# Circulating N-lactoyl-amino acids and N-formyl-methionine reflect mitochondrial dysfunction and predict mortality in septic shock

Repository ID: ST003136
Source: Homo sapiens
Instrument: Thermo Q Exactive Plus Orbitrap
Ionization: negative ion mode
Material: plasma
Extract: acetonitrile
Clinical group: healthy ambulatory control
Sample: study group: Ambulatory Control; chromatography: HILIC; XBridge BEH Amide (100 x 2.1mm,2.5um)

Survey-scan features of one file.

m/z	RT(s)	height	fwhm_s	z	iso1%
191.012	566	8.8e4	48	-	-
276.950	568	4.4e4	239	-	-
191.108	573	3.9e4	48	-	-
91.030	582	2.1e5	83	-	-
380.935	589	5.6e4	178	-	-
191.012	602	5.8e4	39	-	-
198.984	602	3.9e4	252	-	-
172.950	606	2.8e4	61	-	-
340.924	610	3.1e4	113	-	-
262.955	612	9.0e4	228	-	-
298.932	619	1.2e5	250	-	-
172.966	623	2.8e4	7	-	-
260.976	625	2.4e5	264	-	-
344.959	625	3.8e4	130	-	-
178.973	627	6.0e5	283	-	-
282.958	627	1.9e5	251	-	-
263.013	628	1.0e5	252	-	-
360.935	628	4.5e4	173	-	-
278.987	631	3.0e4	227	-	-
191.012	634	3.9e4	38	-	-
172.965	636	2.7e4	58	-	-
328.985	638	7.3e4	190	-	-
387.027	638	3.3e4	244	-	-
278.932	642	5.7e4	242	-	-
247.990	645	4.9e4	167	-	-
345.016	648	5.4e4	192	-	-
98.949	649	4.0e4	210	-	-
410.988	651	2.8e4	182	-	-
191.011	657	3.7e4	18	-	-
320.914	659	3.0e4	229	-	-
364.961	660	8.4e4	233	-	-
191.011	665	4.7e4	21	-	-
256.950	668	6.4e4	221	-	-
223.020	672	1.8e5	378	-	-
91.030	676	1.5e5	18	-	-
191.011	676	4.6e4	100	-	-
172.951	676	2.8e4	56	-	-
172.965	677	2.8e4	90	-	-
198.918	678	3.7e4	274	-	-
216.929	679	1.3e5	279	-	-
122.025	679	6.0e4	55	-	-
194.947	683	1.1e5	308	-	-
314.906	683	3.6e4	253	-	-
294.906	683	2.7e4	246	-	-
305.023	685	8.6e4	261	-	-
191.013	686	4.2e4	20	-	-
276.895	686	3.9e4	168	-	-
254.914	693	3.8e4	201	-	-
176.936	694	4.8e4	299	-	-
90.028	694	4.8e4	463	-	-
446.964	694	3.2e4	141	-	-
336.888	695	3.0e4	199	-	-
118.918	698	9.5e4	81	-	-
246.950	698	6.3e4	216	-	-
174.947	699	5.3e5	314	-	-
91.030	699	1.5e5	17	-	-
252.925	700	1.7e5	218	-	-
175.947	702	3.0e4	257	-	-
234.914	706	1.1e5	187	-	-
172.950	710	2.9e4	39	-	-
312.891	715	4.7e4	123	-	-
172.966	720	2.9e4	63	-	-
91.030	725	1.3e5	12	-	-
91.030	740	1.2e5	11	-	-
330.902	741	4.7e4	121	-	-
91.030	754	1.2e5	12	-	-
172.950	757	2.9e4	56	-	-
91.030	763	1.1e5	18	-	-
172.951	763	2.8e4	24	-	-
350.861	769	6.9e4	236	-	-
365.988	775	2.9e4	192	-	-
172.952	790	3.1e4	24	-	-
344.006	803	9.1e4	265	-	-
236.971	803	7.2e4	126	-	-
273.891	804	7.6e4	117	-	-
255.881	820	3.3e4	105	-	-
234.976	828	2.4e5	176	-	-
91.030	835	1.3e5	25	-	-
172.951	836	4.5e4	59	-	-
91.030	843	1.4e5	5	-	-
370.869	845	1.1e5	113	1	26
293.176	846	4.3e5	9	1	20
467.141	846	6.7e4	9	1	28
130.061	846	4.5e4	303	-	-
222.968	848	5.5e4	101	-	-
91.030	849	2.8e5	7	-	-
364.889	849	5.2e4	120	-	-
141.021	849	3.4e4	5	-	-
185.155	850	2.9e4	10	-	-
140.025	850	2.8e4	5	-	-
265.148	853	1.6e5	5	-	-
227.202	853	1.1e5	7	-	-
297.153	853	7.9e4	4	-	-
271.228	853	4.1e4	7	-	-
297.244	853	3.7e4	5	-	-
213.186	853	3.4e4	5	-	-
269.212	853	2.7e4	12	-	-
325.184	854	2.1e5	5	-	-
311.169	854	1.7e5	5	-	-
220.971	854	1.3e5	123	-	-
241.218	854	8.8e4	5	-	-
299.259	854	4.3e4	7	-	-
253.218	854	3.0e4	5	-	-
130.041	856	1.3e5	9	-	-
120.057	856	1.1e5	18	-	-
339.200	856	1.0e5	5	-	-
144.057	856	9.1e4	10	-	-
281.249	856	8.8e4	5	-	-
116.025	856	7.1e4	12	-	-
269.249	856	5.0e4	5	-	-
306.925	856	3.2e4	70	-	-
91.030	857	4.5e5	12	-	-
352.213	857	1.3e5	6	1	23
132.057	857	6.8e4	13	-	-
235.122	857	6.1e4	5	-	-
117.046	857	4.1e4	13	-	-
221.155	857	3.9e4	6	-	-
181.052	857	3.3e4	8	-	-
233.978	858	1.1e5	118	-	-
285.990	858	1.0e5	56	-	-
142.041	858	9.3e4	10	-	-
156.057	858	4.3e4	10	-	-
292.192	858	4.0e4	5	-	-
122.025	860	8.3e4	171	-	-
293.945	860	4.5e4	119	-	-
244.961	861	1.5e5	93	-	-
252.979	861	6.3e4	81	-	-
147.947	861	2.9e4	62	-	-
227.005	862	6.9e5	97	-	-
304.928	862	1.8e5	80	-	-
229.002	862	5.4e4	64	-	-
172.950	862	5.3e4	27	-	-
284.920	862	2.9e4	77	-	-
167.983	863	1.3e5	64	1	11
391.289	863	7.6e4	10	-	-
228.005	863	6.2e4	97	-	-
168.981	865	8.9e4	81	-	-
305.927	865	4.2e4	72	-	-
91.030	866	3.8e5	22	-	-
234.922	866	1.0e5	122	-	-
172.966	866	6.6e4	84	-	-
214.969	866	4.5e4	124	-	-
175.955	867	3.5e4	93	-	-
358.946	867	3.4e4	42	-	-
292.946	869	3.2e5	132	-	-
246.981	869	1.7e5	52	-	-
155.947	869	1.2e5	95	-	-
262.955	869	8.2e4	30	-	-
167.987	869	2.9e4	72	-	-
234.983	869	2.7e4	106	-	-
172.951	870	6.3e4	29	-	-
329.031	870	5.9e4	49	-	-
189.090	870	3.6e4	19	-	-
294.943	870	3.2e4	111	-	-
181.010	871	3.8e5	56	1	6
328.985	871	4.7e4	29	-	-
286.974	871	4.1e4	52	-	-
302.948	871	3.0e4	26	-	-
352.938	871	3.0e4	51	-	-
156.944	872	8.1e4	86	-	-
330.990	872	4.0e4	48	-	-
336.964	875	6.8e4	52	-	-
351.013	876	3.0e4	44	-	-
233.924	880	1.6e5	124	-	-
248.987	880	1.0e5	60	-	-
313.053	880	9.6e4	40	-	-
334.939	882	9.5e4	52	1	18
312.899	882	7.1e4	81	-	-
172.966	883	6.0e4	23	-	-
256.962	884	2.1e5	60	-	-
197.994	884	1.4e5	62	-	-
374.328	884	8.7e4	10	1	24
381.978	884	5.3e4	53	-	-
274.881	884	4.4e4	263	-	-
316.980	884	3.9e4	136	-	-
376.307	884	3.1e4	10	-	-
74.025	885	6.4e4	8	-	-
135.030	885	3.9e4	49	-	-
311.902	887	1.1e5	86	-	-
257.016	887	9.2e4	61	-	-
474.843	887	4.9e4	26	-	-
246.958	887	4.5e4	210	-	-
268.998	887	3.5e4	58	-	-
310.902	888	4.9e5	87	-	-
292.892	888	3.3e5	73	-	-
288.909	888	1.4e5	118	-	-
270.935	888	5.5e4	62	-	-
414.876	888	5.2e4	25	1	39
164.012	888	4.9e4	43	-	-
294.889	888	4.7e4	62	-	-
257.961	888	3.3e4	53	-	-
286.912	889	3.0e5	119	-	-
348.935	889	8.1e4	36	-	-
293.891	889	7.3e4	61	-	-
278.998	889	4.9e4	49	-	-
238.870	889	4.6e4	12	-	-
237.871	889	4.5e4	12	-	-
417.906	889	3.9e4	42	-	-
234.872	889	3.7e4	16	-	-
255.960	889	3.7e4	55	-	-
239.872	889	2.8e4	9	-	-
250.982	891	1.5e5	83	-	-
198.991	891	9.6e4	60	-	-
314.929	891	7.0e4	61	-	-
240.871	891	6.3e4	14	-	-
374.895	891	3.3e4	55	-	-
338.964	891	2.9e4	47	-	-
254.961	892	3.4e5	57	-	-
396.866	892	5.7e4	26	1	38
136.936	892	5.0e4	58	-	-
316.928	892	2.8e4	53	-	-
82.954	893	9.4e4	30	-	-
276.943	893	6.1e4	51	-	-
84.951	893	4.2e4	26	-	-
337.899	896	1.4e5	44	-	-
287.912	896	4.7e4	123	-	-
178.984	897	5.4e4	57	-	-
196.984	898	4.1e4	60	-	-
434.876	898	3.4e4	36	-	-
418.902	902	1.3e5	52	1	27
440.885	902	4.5e4	43	-	-
172.952	910	2.7e4	10	-	-
74.025	917	6.7e4	29	-	-
